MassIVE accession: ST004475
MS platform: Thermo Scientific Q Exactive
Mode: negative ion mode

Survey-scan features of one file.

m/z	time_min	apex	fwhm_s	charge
276.978	1.55	3.4e4	5	-
817.534	1.56	6.5e4	18	-
120.988	1.56	4.3e4	6	-
195.724	1.57	7.3e4	7	-
116.935	1.58	6.2e4	4	-
793.534	1.58	3.3e4	6	-
164.042	1.60	4.1e4	10	-
153.982	1.60	3.7e4	14	-
135.047	1.62	4.3e4	15	-
885.548	1.63	4.2e4	15	-
82.030	1.64	9.1e4	50	-
148.028	1.68	4.0e4	11	-
130.017	1.69	4.9e4	18	-
218.965	1.69	3.8e4	23	-
140.964	1.73	1.4e5	7	-
197.898	1.73	6.6e4	10	-
129.006	1.73	6.6e4	33	-
197.720	1.73	6.3e4	7	-
195.900	1.73	5.7e4	10	-
195.724	1.73	5.4e4	7	-
120.988	1.73	3.8e4	7	-
121.073	1.73	3.7e4	4	-
218.993	1.76	3.1e4	10	-
131.014	1.77	6.5e4	13	-
119.077	1.77	3.8e4	11	-
85.974	1.77	3.6e4	6	-
118.994	1.77	3.1e4	4	-
118.005	1.80	3.5e4	23	-
86.025	1.82	4.2e4	13	-
307.078	1.82	3.7e4	10	-
177.845	1.84	6.4e4	19	-
460.330	1.84	3.9e4	12	-
259.816	1.85	1.6e5	8	-
219.845	1.85	8.7e4	8	-
182.930	1.85	8.4e4	6	-
223.849	1.85	5.7e4	12	-
206.942	1.85	5.3e4	23	-
221.842	1.85	5.0e4	7	-
209.949	1.85	4.9e4	5	-
155.911	1.85	4.3e4	6	-
301.826	1.85	3.5e4	11	-
299.829	1.85	3.1e4	11	-
106.041	1.86	1.1e5	13	-
184.927	1.86	3.2e4	5	-
125.946	1.86	3.0e4	10	-
105.046	1.87	3.7e4	17	-
164.984	1.87	3.3e4	9	-
142.973	1.88	1.8e5	9	-
215.051	1.88	1.8e5	11	-
195.976	1.88	1.3e5	9	-
193.979	1.88	1.0e5	10	-
87.973	1.88	7.7e4	11	-
218.031	1.88	7.7e4	9	-
241.156	1.88	4.0e4	12	-
200.961	1.88	3.5e4	9	-
403.264	1.88	3.3e4	9	-
186.104	1.90	3.0e5	20	1
140.976	1.90	1.9e5	8	-
459.327	1.90	1.2e5	14	-
181.135	1.90	6.5e4	14	-
197.973	1.90	6.5e4	10	-
219.027	1.90	6.4e4	9	-
89.970	1.90	5.9e4	13	-
144.970	1.90	5.9e4	10	-
519.347	1.90	5.2e4	10	1
339.200	1.90	4.7e4	13	-
217.035	1.90	4.1e4	7	-
325.184	1.91	3.2e5	12	1
158.072	1.91	6.8e4	17	-
97.965	1.91	3.5e4	7	-
126.905	1.92	3.0e5	18	-
139.998	1.92	2.7e5	3	-
113.061	1.92	2.5e5	6	-
301.217	1.92	2.3e5	4	1
297.153	1.92	2.2e5	11	-
208.986	1.92	1.7e5	7	-
295.264	1.92	1.2e5	2	-
236.027	1.92	1.2e5	2	-
303.233	1.92	8.7e4	4	-
165.067	1.92	5.1e4	4	-
122.061	1.92	3.0e4	35	-
243.010	1.93	3.4e5	21	-
105.017	1.93	3.2e5	4	-
180.034	1.93	3.1e5	2	-
163.077	1.93	2.7e5	3	-
273.135	1.93	2.6e5	3	-
205.035	1.93	2.3e5	2	-
253.145	1.93	2.2e5	2	-
200.050	1.93	2.2e5	2	-
241.073	1.93	2.2e5	3	-
269.140	1.93	1.9e5	2	-
184.098	1.93	1.8e5	4	-
317.161	1.93	1.8e5	3	-
227.202	1.93	1.7e5	3	-
137.025	1.93	1.7e5	4	-
331.176	1.93	1.7e5	3	-
309.171	1.93	1.7e5	2	-
299.259	1.93	1.7e5	2	-
171.066	1.93	1.6e5	3	-
104.021	1.93	1.6e5	4	-
